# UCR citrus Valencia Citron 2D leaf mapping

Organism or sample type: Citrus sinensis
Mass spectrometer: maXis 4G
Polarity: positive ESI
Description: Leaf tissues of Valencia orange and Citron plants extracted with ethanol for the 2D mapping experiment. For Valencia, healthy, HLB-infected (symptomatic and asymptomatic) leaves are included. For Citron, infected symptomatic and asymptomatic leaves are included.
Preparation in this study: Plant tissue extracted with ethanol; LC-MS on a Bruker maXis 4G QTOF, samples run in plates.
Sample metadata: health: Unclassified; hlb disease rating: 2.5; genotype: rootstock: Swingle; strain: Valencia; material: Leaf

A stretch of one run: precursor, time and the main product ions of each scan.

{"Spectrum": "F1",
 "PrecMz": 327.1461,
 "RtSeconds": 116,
 "masses": [121.105,149.058,167.072,177.053,205.122,223.134,239.069,259.096,271.098,285.119],
 "heights": [28,63,100,53,90,81,36,26,47,45]}

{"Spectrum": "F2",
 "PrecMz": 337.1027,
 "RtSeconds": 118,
 "masses": [121.028,139.037,162.038,163.038,185.043,197.078,237.017,298.065,317.054,337.103],
 "heights": [7,5,7,11,9,6,6,5,5,100]}

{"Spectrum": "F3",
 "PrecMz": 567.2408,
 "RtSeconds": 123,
 "masses": [230.091,259.120,284.113,302.124,319.139,337.105,439.181,481.204,482.214,567.240],
 "heights": [9,55,9,18,7,15,17,80,15,100]}

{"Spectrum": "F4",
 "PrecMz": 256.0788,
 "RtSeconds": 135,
 "masses": [147.116,158.997,191.022,207.137,217.046,219.014,226.063,229.052,243.062,256.077],
 "heights": [93,71,53,84,81,44,46,100,57,76]}

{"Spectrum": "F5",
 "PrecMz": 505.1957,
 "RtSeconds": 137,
 "masses": [147.043,157.101,175.042,177.056,207.026,207.064,208.068,259.101,351.114,369.118],
 "heights": [22,5,9,9,5,100,12,5,5,16]}

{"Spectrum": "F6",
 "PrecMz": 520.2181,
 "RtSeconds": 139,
 "masses": [121.065,145.048,147.046,152.106,175.040,207.066,208.071,245.098,503.305,520.219],
 "heights": [17,7,16,19,31,94,6,7,8,100]}

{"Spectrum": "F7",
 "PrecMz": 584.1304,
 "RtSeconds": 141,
 "masses": [121.027,137.057,313.070,353.097,405.050,415.100,433.112,455.099,489.081,584.132],
 "heights": [27,30,85,30,33,27,69,35,28,100]}

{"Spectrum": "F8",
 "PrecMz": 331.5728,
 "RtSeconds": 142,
 "masses": [105.033,149.060,149.100,175.038,184.052,201.061,219.014,252.087,253.033,319.045],
 "heights": [20,100,16,11,12,11,15,14,13,17]}

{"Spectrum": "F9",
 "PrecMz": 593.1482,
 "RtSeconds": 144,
 "masses": [145.030,147.042,177.055,207.065,215.111,287.054,309.099,326.146,337.105,475.111],
 "heights": [16,13,100,72,13,12,14,14,23,12]}

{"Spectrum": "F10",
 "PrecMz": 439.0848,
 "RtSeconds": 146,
 "masses": [125.061,127.041,259.156,289.067,298.139,353.090,395.096,437.106,437.157,439.082],
 "heights": [10,8,10,11,17,17,10,14,22,100]}

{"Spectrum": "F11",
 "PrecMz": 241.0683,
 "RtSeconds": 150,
 "masses": [121.029,131.095,159.067,181.050,195.038,210.993,220.038,220.198,229.035,241.071],
 "heights": [15,8,8,26,11,10,9,7,22,100]}

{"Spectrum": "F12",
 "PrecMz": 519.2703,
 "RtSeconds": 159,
 "masses": [165.019,175.038,283.057,284.066,297.076,313.073,314.073,337.076,379.076,519.268],
 "heights": [21,27,29,51,33,100,28,40,29,47]}

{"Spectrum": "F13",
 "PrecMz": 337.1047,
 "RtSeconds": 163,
 "masses": [95.085,133.104,187.040,188.991,270.958,271.055,272.056,289.001,331.143,337.103],
 "heights": [7,15,8,13,7,29,8,9,7,100]}

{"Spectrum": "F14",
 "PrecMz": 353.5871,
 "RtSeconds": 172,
 "masses": [153.058,167.078,201.006,203.079,226.056,249.101,259.054,301.071,303.094,334.991],
 "heights": [17,20,15,17,14,14,13,100,18,15]}

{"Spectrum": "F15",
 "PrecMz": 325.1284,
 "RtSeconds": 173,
 "masses": [133.103,138.104,161.094,165.052,175.113,176.114,179.108,203.108,221.118,222.124],
 "heights": [26,19,25,21,100,25,27,31,46,19]}

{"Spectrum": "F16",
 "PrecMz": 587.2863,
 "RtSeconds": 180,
 "masses": [120.080,188.143,207.061,242.113,339.123,409.075,502.199,570.256,585.139,587.295],
 "heights": [30,51,32,22,22,52,80,24,34,100]}

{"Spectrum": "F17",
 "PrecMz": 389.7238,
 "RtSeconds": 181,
 "masses": [177.053,219.018,276.098,340.198,341.188,354.207,357.083,375.729,378.079,389.724],
 "heights": [12,11,13,11,11,11,18,25,13,100]}

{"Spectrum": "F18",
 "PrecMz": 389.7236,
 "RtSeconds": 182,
 "masses": [165.093,179.069,199.084,207.067,254.161,297.676,299.055,347.196,369.061,389.719],
 "heights": [11,10,9,12,13,15,9,10,11,100]}

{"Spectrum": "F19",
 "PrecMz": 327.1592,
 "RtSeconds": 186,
 "masses": [145.024,165.067,197.150,239.071,241.053,271.100,285.112,297.115,298.122,327.158],
 "heights": [9,9,10,11,12,30,23,18,8,100]}

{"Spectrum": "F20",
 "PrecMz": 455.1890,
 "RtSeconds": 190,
 "masses": [133.099,166.994,189.058,191.140,229.085,309.130,315.128,369.151,434.685,455.185],
 "heights": [24,11,15,16,39,14,13,100,14,89]}

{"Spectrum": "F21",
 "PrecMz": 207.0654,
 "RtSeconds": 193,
 "masses": [84.962,91.053,119.047,132.019,143.998,147.042,157.040,175.040,176.040,207.068],
 "heights": [6,7,13,9,9,35,10,62,7,100]}

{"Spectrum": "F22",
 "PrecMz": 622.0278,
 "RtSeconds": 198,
 "masses": [175.043,207.065,208.068,288.926,317.060,351.111,369.118,567.104,619.210,622.029],
 "heights": [19,81,7,7,8,11,17,6,6,100]}

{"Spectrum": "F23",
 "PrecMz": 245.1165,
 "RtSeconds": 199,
 "masses": [122.108,124.089,131.051,177.171,187.005,189.054,190.061,203.970,229.076,245.116],
 "heights": [11,15,25,15,11,64,27,11,18,100]}

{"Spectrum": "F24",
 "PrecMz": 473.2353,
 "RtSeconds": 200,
 "masses": [137.141,149.060,177.053,191.143,207.068,224.141,229.086,313.079,467.653,473.237],
 "heights": [2,3,9,18,2,2,3,3,2,100]}

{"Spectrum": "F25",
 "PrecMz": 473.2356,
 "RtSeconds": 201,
 "masses": [135.077,175.113,177.049,211.170,229.087,248.136,322.082,433.044,471.186,473.234],
 "heights": [2,2,4,4,5,2,2,2,3,100]}

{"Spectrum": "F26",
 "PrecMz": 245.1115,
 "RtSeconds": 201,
 "masses": [109.064,147.078,149.010,161.012,165.033,181.072,189.055,191.065,229.084,245.111],
 "heights": [9,7,17,15,11,9,38,8,27,100]}

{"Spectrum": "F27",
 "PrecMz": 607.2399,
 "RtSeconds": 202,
 "masses": [175.039,177.057,207.065,208.068,286.045,301.074,302.073,303.089,369.117,563.306],
 "heights": [29,9,100,9,7,30,8,22,10,7]}

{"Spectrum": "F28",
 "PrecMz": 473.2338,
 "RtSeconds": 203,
 "masses": [146.032,175.150,177.050,229.084,230.090,273.128,418.116,454.752,471.123,473.237],
 "heights": [11,13,28,50,14,11,10,11,11,100]}

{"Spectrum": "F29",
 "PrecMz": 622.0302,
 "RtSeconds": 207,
 "masses": [139.112,177.052,207.070,247.934,281.177,455.986,475.986,540.003,619.268,622.033],
 "heights": [7,7,10,10,13,11,13,10,9,100]}

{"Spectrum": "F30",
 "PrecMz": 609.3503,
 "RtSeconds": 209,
 "masses": [81.068,123.116,207.065,289.255,301.071,307.267,309.280,325.275,327.289,343.281],
 "heights": [23,30,20,41,21,100,16,63,21,19]}

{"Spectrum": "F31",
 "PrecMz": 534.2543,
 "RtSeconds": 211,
 "masses": [125.060,143.069,173.098,187.115,205.121,215.109,233.119,251.128,413.182,453.173],
 "heights": [40,87,25,45,56,38,97,90,100,38]}

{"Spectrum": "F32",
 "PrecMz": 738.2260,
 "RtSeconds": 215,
 "masses": [147.044,175.038,177.057,193.059,207.065,208.071,209.072,287.050,331.096,369.117],
 "heights": [6,21,6,3,100,13,5,4,3,3]}

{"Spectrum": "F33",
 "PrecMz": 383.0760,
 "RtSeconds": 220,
 "masses": [105.035,107.036,117.091,154.125,173.014,213.066,243.142,302.143,313.146,314.146],
 "heights": [100,7,10,7,7,7,7,8,24,14]}

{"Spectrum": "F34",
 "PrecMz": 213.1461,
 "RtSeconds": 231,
 "masses": [102.970,102.990,125.027,149.942,162.005,167.955,176.943,195.128,198.058,213.145],
 "heights": [9,6,13,11,7,7,8,18,9,100]}

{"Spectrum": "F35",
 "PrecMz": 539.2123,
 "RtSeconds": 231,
 "masses": [255.139,293.214,339.714,391.176,425.100,453.122,453.169,507.520,536.179,539.212],
 "heights": [19,34,13,17,19,16,100,17,13,96]}

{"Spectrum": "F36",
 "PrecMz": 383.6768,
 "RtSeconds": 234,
 "masses": [137.070,313.141,327.135,360.674,368.672,369.175,369.672,374.670,375.170,383.676],
 "heights": [2,4,2,5,3,3,3,22,5,100]}

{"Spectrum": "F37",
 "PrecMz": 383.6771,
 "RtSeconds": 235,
 "masses": [130.066,239.112,359.668,360.668,368.665,369.685,374.675,375.174,376.684,383.677],
 "heights": [2,2,2,2,3,4,10,4,3,100]}

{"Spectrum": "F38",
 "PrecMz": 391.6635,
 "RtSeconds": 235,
 "masses": [130.068,136.075,251.124,330.093,354.658,360.141,381.655,382.666,383.163,391.664],
 "heights": [8,8,7,8,11,9,7,11,10,100]}

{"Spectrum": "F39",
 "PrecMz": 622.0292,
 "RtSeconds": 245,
 "masses": [299.047,331.960,351.966,381.085,393.964,413.178,475.991,540.009,558.017,622.032],
 "heights": [8,7,9,10,7,6,8,18,7,100]}

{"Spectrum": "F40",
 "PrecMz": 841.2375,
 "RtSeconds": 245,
 "masses": [127.040,145.037,205.069,318.042,333.070,361.054,376.099,391.103,392.103,841.242],
 "heights": [14,5,8,5,6,15,5,100,16,26]}

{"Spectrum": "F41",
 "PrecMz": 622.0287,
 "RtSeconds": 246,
 "masses": [177.050,287.935,318.102,384.137,476.012,540.008,541.210,618.349,619.359,622.031],
 "heights": [10,8,8,8,11,10,9,10,11,100]}

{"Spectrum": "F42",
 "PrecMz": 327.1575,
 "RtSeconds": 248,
 "masses": [213.054,217.052,225.090,239.072,241.047,271.098,285.111,297.111,299.054,327.160],
 "heights": [6,9,8,10,9,13,9,14,8,100]}

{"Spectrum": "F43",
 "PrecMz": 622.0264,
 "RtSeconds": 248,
 "masses": [269.939,289.270,349.966,353.951,381.096,456.253,540.005,604.903,619.239,622.033],
 "heights": [10,8,8,9,10,7,14,8,7,100]}

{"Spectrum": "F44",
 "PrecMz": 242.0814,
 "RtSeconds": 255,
 "masses": [80.947,131.052,189.056,196.991,197.085,198.056,199.060,217.995,227.060,242.080],
 "heights": [5,9,14,8,5,6,8,6,20,100]}

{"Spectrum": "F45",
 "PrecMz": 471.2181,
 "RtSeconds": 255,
 "masses": [129.061,195.021,227.091,228.093,229.080,245.134,267.116,376.955,395.067,471.221],
 "heights": [8,5,15,5,6,5,6,5,6,100]}

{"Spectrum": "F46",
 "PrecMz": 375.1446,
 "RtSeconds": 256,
 "masses": [165.126,191.070,196.037,197.042,211.060,293.140,355.175,360.131,373.208,375.148],
 "heights": [23,22,18,16,23,18,25,15,15,100]}

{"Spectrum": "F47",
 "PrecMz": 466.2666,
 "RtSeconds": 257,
 "masses": [127.038,169.085,187.096,227.092,245.136,246.140,373.180,416.136,431.192,431.229],
 "heights": [29,21,33,21,100,19,37,15,31,89]}

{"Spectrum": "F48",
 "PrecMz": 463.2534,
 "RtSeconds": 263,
 "masses": [85.027,127.037,161.128,179.144,237.119,253.109,271.117,323.185,324.194,341.198],
 "heights": [20,28,23,40,17,22,42,53,18,100]}

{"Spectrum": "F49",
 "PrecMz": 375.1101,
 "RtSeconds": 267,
 "masses": [129.071,253.053,259.106,272.056,286.097,314.072,328.148,355.082,360.081,375.106],
 "heights": [9,10,10,8,12,11,12,10,38,100]}

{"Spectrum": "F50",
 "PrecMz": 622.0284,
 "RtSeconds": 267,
 "masses": [135.125,203.149,331.955,337.228,341.070,365.134,466.177,540.002,619.267,622.030],
 "heights": [6,6,8,6,6,11,6,9,7,100]}

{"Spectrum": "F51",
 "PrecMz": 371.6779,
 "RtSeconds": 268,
 "masses": [201.060,271.081,279.122,307.152,315.135,340.657,341.029,349.658,350.103,371.678],
 "heights": [5,6,4,4,4,14,6,16,5,100]}

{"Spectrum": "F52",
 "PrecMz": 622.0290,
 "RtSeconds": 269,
 "masses": [101.064,207.063,229.158,230.927,266.932,365.140,516.679,540.012,610.274,622.028],
 "heights": [7,12,6,5,7,8,5,7,6,100]}

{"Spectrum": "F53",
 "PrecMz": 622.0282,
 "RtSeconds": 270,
 "masses": [177.049,180.150,289.942,337.101,341.168,365.063,395.112,396.112,540.001,622.028],
 "heights": [5,5,7,6,6,6,42,8,6,100]}

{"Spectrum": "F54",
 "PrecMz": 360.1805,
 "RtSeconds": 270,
 "masses": [104.112,163.044,163.073,197.006,246.908,313.034,327.076,328.056,331.045,338.101],
 "heights": [16,14,20,21,15,41,17,21,100,14]}

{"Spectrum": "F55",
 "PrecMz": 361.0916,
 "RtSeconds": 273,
 "masses": [102.016,151.062,163.075,223.059,237.021,291.332,300.064,313.026,331.042,361.096],
 "heights": [14,14,38,21,12,13,17,13,55,100]}

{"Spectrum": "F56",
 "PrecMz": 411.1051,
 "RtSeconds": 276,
 "masses": [85.031,179.103,222.959,345.128,353.754,368.867,395.807,396.074,396.332,411.102],
 "heights": [18,11,11,15,16,13,14,15,11,100]}

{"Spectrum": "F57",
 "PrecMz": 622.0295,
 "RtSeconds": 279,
 "masses": [186.964,248.004,274.938,349.968,365.143,393.964,477.970,488.059,558.016,622.030],
 "heights": [5,7,9,7,7,5,5,6,14,100]}

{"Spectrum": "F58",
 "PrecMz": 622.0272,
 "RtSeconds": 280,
 "masses": [244.923,269.939,331.951,337.108,338.104,349.007,352.942,534.208,619.271,622.029],
 "heights": [8,10,9,17,8,8,11,9,12,100]}

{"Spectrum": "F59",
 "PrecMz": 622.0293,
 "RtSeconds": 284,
 "masses": [245.939,365.135,368.121,398.206,413.974,447.240,477.989,516.862,558.028,622.031],
 "heights": [17,9,8,8,13,19,12,9,18,100]}

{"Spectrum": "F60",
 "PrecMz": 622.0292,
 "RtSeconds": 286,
 "masses": [181.094,211.174,231.060,269.933,337.246,447.231,477.987,540.008,573.124,622.029],
 "heights": [7,6,11,7,8,10,7,6,8,100]}

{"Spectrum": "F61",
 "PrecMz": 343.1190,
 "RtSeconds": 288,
 "masses": [111.895,163.073,254.055,281.077,299.090,327.099,328.087,341.132,341.267,343.121],
 "heights": [19,20,16,18,21,20,20,18,16,100]}

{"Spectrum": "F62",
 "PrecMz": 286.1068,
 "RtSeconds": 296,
 "masses": [160.061,183.060,197.081,224.064,225.082,253.070,257.967,263.152,271.090,286.106],
 "heights": [6,7,7,6,10,20,6,6,16,100]}

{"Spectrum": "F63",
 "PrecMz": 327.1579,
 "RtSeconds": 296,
 "masses": [168.097,213.053,239.071,241.048,255.065,259.094,271.098,285.116,297.110,327.156],
 "heights": [11,20,38,10,16,12,34,19,21,100]}

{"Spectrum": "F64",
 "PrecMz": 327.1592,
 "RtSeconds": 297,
 "masses": [203.032,232.930,239.068,243.064,243.112,271.098,280.116,285.110,297.114,327.162],
 "heights": [23,10,42,11,11,16,10,22,19,100]}

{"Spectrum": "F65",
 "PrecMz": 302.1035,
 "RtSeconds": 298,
 "masses": [135.116,189.139,202.047,227.062,258.071,259.091,269.067,272.056,287.084,302.106],
 "heights": [7,7,8,7,12,9,28,49,19,100]}

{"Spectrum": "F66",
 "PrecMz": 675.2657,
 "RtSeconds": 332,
 "masses": [472.176,473.185,556.198,573.237,574.241,633.255,634.264,635.255,657.266,675.270],
 "heights": [12,9,7,36,20,45,21,14,7,100]}

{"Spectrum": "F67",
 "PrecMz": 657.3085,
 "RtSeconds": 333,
 "masses": [169.095,187.092,227.090,245.134,267.123,413.178,414.179,453.214,619.324,657.310],
 "heights": [3,6,5,12,4,21,3,11,3,100]}

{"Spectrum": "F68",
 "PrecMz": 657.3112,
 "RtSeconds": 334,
 "masses": [227.089,228.087,245.138,337.099,373.194,413.176,414.176,453.210,454.214,657.309],
 "heights": [4,2,5,5,3,14,3,9,2,100]}

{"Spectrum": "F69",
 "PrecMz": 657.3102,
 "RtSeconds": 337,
 "masses": [227.091,245.139,267.119,337.109,339.981,341.979,413.178,414.174,453.207,657.310],
 "heights": [5,4,3,4,12,2,13,3,5,100]}

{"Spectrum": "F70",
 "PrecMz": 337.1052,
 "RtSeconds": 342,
 "masses": [83.022,84.964,135.079,159.100,204.939,305.782,320.289,333.880,335.222,337.103],
 "heights": [6,7,6,6,7,7,5,5,11,100]}

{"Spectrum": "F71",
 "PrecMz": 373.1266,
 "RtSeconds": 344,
 "masses": [81.071,151.082,180.094,274.067,288.016,327.159,343.078,358.106,360.082,373.126],
 "heights": [9,9,8,13,9,17,32,11,17,100]}

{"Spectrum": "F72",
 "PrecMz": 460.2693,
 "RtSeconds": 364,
 "masses": [119.086,120.089,135.082,147.064,281.138,295.118,415.147,415.210,416.214,460.274],
 "heights": [100,14,18,10,35,4,4,62,9,46]}

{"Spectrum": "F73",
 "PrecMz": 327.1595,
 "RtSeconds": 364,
 "masses": [211.073,215.026,227.073,228.078,239.067,268.075,285.116,296.067,314.082,327.156],
 "heights": [11,11,17,14,16,37,17,14,20,100]}

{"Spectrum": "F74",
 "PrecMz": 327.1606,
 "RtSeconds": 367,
 "masses": [98.121,197.062,239.070,241.051,253.088,259.104,271.100,285.103,297.116,327.162],
 "heights": [14,12,26,27,15,17,23,21,27,100]}

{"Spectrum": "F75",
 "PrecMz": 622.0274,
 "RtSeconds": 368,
 "masses": [145.051,268.961,339.204,437.197,438.175,463.650,478.002,539.997,607.959,622.027],
 "heights": [6,7,6,6,6,6,12,13,7,100]}

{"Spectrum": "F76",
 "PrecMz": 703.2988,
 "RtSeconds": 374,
 "masses": [483.167,497.178,498.182,538.312,657.255,658.256,699.360,700.361,701.362,703.299],
 "heights": [7,10,6,7,9,13,18,60,23,100]}

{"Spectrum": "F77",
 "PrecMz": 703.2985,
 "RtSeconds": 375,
 "masses": [497.180,498.186,657.262,658.261,659.270,685.290,699.360,700.361,701.363,703.299],
 "heights": [10,7,11,12,7,6,19,45,12,100]}

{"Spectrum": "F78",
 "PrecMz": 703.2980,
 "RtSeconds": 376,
 "masses": [497.186,498.189,657.260,658.258,659.269,685.288,699.359,700.357,701.364,703.298],
 "heights": [12,8,11,13,10,7,8,19,6,100]}

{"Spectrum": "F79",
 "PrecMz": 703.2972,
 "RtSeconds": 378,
 "masses": [318.048,365.237,495.176,496.168,497.181,555.197,658.273,685.281,700.356,703.296],
 "heights": [10,9,9,9,15,9,22,14,14,100]}

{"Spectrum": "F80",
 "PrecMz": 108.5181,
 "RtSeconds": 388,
 "masses": [78.000,87.003,96.009,98.513],
 "heights": [22,13,31,100]}

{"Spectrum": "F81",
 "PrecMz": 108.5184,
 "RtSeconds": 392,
 "masses": [86.508,96.008,97.514,98.512,100.296,103.269],
 "heights": [16,38,27,100,5,13]}

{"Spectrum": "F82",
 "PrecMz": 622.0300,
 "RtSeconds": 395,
 "masses": [283.023,289.937,337.279,434.882,486.895,530.226,540.013,558.011,619.278,622.028],
 "heights": [9,5,5,4,6,4,10,6,18,100]}

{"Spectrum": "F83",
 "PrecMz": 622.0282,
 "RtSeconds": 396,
 "masses": [245.928,246.915,274.943,283.022,287.944,401.216,413.972,477.997,619.294,622.029],
 "heights": [11,10,9,20,9,10,15,9,13,100]}

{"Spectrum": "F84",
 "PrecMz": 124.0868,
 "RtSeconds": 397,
 "masses": [84.964,102.964,109.038,124.085],
 "heights": [10,5,14,100]}

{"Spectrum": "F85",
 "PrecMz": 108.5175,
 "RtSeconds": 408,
 "masses": [87.003,96.009,98.510,100.650,106.525],
 "heights": [70,12,100,13,6]}

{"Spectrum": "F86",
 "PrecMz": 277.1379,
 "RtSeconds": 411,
 "masses": [104.993,107.087,111.024,127.042,131.000,149.012,156.038,166.998,200.040,277.141],
 "heights": [11,17,13,11,13,47,61,15,12,100]}

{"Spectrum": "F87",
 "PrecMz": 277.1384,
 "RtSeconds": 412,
 "masses": [93.071,131.001,149.012,156.038,167.025,209.034,217.037,221.033,227.015,277.139],
 "heights": [4,7,25,26,13,9,8,5,4,100]}

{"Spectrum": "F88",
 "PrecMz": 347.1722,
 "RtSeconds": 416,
 "masses": [81.031,83.022,91.040,148.903,156.037,237.027,244.175,301.033,323.895,347.174],
 "heights": [10,8,8,10,23,8,8,10,9,100]}

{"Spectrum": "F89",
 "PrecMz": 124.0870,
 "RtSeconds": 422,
 "masses": [84.959,124.087],
 "heights": [7,100]}

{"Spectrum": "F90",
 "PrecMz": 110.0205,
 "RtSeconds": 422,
 "masses": [87.004,88.007,96.009,97.950,99.014,105.012,106.016,108.022],
 "heights": [100,15,26,6,12,15,13,13]}

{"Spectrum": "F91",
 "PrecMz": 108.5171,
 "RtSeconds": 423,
 "masses": [87.003,96.010,96.074,96.099],
 "heights": [32,100,25,15]}

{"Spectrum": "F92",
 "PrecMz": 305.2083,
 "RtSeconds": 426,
 "masses": [107.071,111.120,167.950,217.048,228.930,270.904,280.876,284.999,290.088,305.209],
 "heights": [9,7,6,7,8,8,8,8,10,100]}

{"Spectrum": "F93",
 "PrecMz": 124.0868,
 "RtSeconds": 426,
 "masses": [88.022,102.943,102.965,113.961,124.085],
 "heights": [10,8,9,7,100]}

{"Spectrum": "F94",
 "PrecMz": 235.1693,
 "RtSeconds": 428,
 "masses": [101.927,134.066,149.095,163.075,176.028,176.045,179.048,179.107,230.986,235.168],
 "heights": [2,2,2,2,1,1,1,13,1,100]}

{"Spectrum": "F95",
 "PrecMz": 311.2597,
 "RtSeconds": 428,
 "masses": [121.103,149.063,170.041,183.151,202.013,251.064,267.100,270.952,276.951,311.260],
 "heights": [13,13,16,15,12,12,10,11,13,100]}

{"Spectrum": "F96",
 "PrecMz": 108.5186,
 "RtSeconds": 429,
 "masses": [87.001,96.009,97.515,98.513],
 "heights": [16,9,9,100]}

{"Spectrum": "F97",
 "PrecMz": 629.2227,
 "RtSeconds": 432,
 "masses": [441.195,453.158,496.169,541.202,542.205,569.208,570.206,571.197,601.228,629.222],
 "heights": [23,13,15,29,15,70,33,18,19,100]}

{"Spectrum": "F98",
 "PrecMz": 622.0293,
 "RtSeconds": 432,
 "masses": [197.960,351.168,365.127,393.976,478.011,488.860,534.808,540.021,585.266,622.023],
 "heights": [9,9,9,10,9,9,9,13,12,100]}

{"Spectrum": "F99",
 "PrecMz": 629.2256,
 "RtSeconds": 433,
 "masses": [441.190,455.179,468.171,541.207,569.207,570.211,573.239,597.194,598.197,629.224],
 "heights": [5,5,9,19,42,20,7,5,5,100]}

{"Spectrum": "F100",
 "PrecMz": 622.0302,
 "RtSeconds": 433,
 "masses": [253.952,269.940,287.950,373.962,477.993,526.940,539.996,586.991,600.810,622.035],
 "heights": [8,8,9,8,13,8,8,8,9,100]}

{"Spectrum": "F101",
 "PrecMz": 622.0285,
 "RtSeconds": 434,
 "masses": [78.928,163.151,287.942,337.105,371.983,393.978,396.840,441.338,519.241,622.026],
 "heights": [7,9,9,15,8,9,7,7,7,100]}

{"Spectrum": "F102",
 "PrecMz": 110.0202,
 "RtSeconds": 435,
 "masses": [86.991,87.004,96.009,98.017,99.014,99.111,100.012,106.015,110.020],
 "heights": [17,48,100,12,13,14,16,11,32]}

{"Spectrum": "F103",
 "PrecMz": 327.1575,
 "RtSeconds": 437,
 "masses": [82.073,203.028,211.077,227.069,239.068,255.061,271.093,285.083,285.113,327.162],
 "heights": [7,11,13,11,17,20,13,13,15,100]}

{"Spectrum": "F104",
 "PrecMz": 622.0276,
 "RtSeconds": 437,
 "masses": [187.042,191.037,246.923,313.979,387.988,505.193,540.016,582.639,593.240,622.033],
 "heights": [7,7,8,7,7,7,7,8,13,100]}

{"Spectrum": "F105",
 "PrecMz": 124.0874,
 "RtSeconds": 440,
 "masses": [96.962,124.085],
 "heights": [6,100]}

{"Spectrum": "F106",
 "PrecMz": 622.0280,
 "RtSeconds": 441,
 "masses": [193.154,287.683,289.944,365.124,468.166,477.982,540.018,605.996,620.253,622.026],
 "heights": [7,7,11,8,7,8,11,10,8,100]}

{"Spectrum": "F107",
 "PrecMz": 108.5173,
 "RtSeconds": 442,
 "masses": [86.931,87.006,87.041,94.990,96.009,97.003,99.017,99.944],
 "heights": [19,78,21,57,100,42,52,31]}

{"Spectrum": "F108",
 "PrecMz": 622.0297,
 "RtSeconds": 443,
 "masses": [186.923,229.910,250.914,269.938,393.967,402.973,491.243,540.011,590.791,622.029],
 "heights": [11,9,9,16,9,12,11,10,9,100]}

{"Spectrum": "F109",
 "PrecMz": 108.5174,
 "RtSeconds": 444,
 "masses": [87.005,95.008,96.010,97.014],
 "heights": [41,29,100,26]}

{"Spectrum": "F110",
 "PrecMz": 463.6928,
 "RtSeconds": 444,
 "masses": [81.071,84.048,130.052,149.060,155.012,286.110,335.257,362.693,459.218,463.689],
 "heights": [21,25,39,13,23,18,71,14,14,100]}

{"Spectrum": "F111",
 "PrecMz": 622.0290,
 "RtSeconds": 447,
 "masses": [147.093,152.959,287.953,289.942,430.214,456.977,477.987,504.659,540.021,622.030],
 "heights": [7,7,9,7,8,7,11,7,9,100]}

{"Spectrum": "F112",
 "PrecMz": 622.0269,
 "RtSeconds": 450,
 "masses": [166.055,183.951,290.925,351.959,475.230,538.836,539.996,541.191,601.487,622.032],
 "heights": [10,9,10,12,13,11,11,10,10,100]}

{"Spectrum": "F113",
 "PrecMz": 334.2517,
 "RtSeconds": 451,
 "masses": [93.072,149.060,150.065,165.170,205.828,245.231,263.239,280.265,281.268,316.243],
 "heights": [9,67,16,12,10,22,32,100,19,12]}

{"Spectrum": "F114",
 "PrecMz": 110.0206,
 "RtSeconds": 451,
 "masses": [87.003,90.013,96.009,97.009,98.012,99.015,100.011,105.016,108.025],
 "heights": [58,24,21,35,37,100,23,26,22]}

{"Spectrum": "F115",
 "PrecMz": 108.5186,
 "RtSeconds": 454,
 "masses": [87.002,87.053,87.215,96.009,97.513,98.512,100.282,100.562],
 "heights": [41,11,6,32,4,100,6,7]}

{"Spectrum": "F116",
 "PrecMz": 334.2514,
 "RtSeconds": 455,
 "masses": [109.100,137.130,149.061,179.176,245.223,263.235,280.263,281.260,298.278,316.240],
 "heights": [12,10,39,10,8,16,100,10,8,11]}

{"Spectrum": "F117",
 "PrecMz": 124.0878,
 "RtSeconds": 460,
 "masses": [96.053,124.087],
 "heights": [7,100]}

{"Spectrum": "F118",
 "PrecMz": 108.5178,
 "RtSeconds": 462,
 "masses": [77.999,87.005,96.009,98.015,105.012],
 "heights": [98,87,65,75,100]}
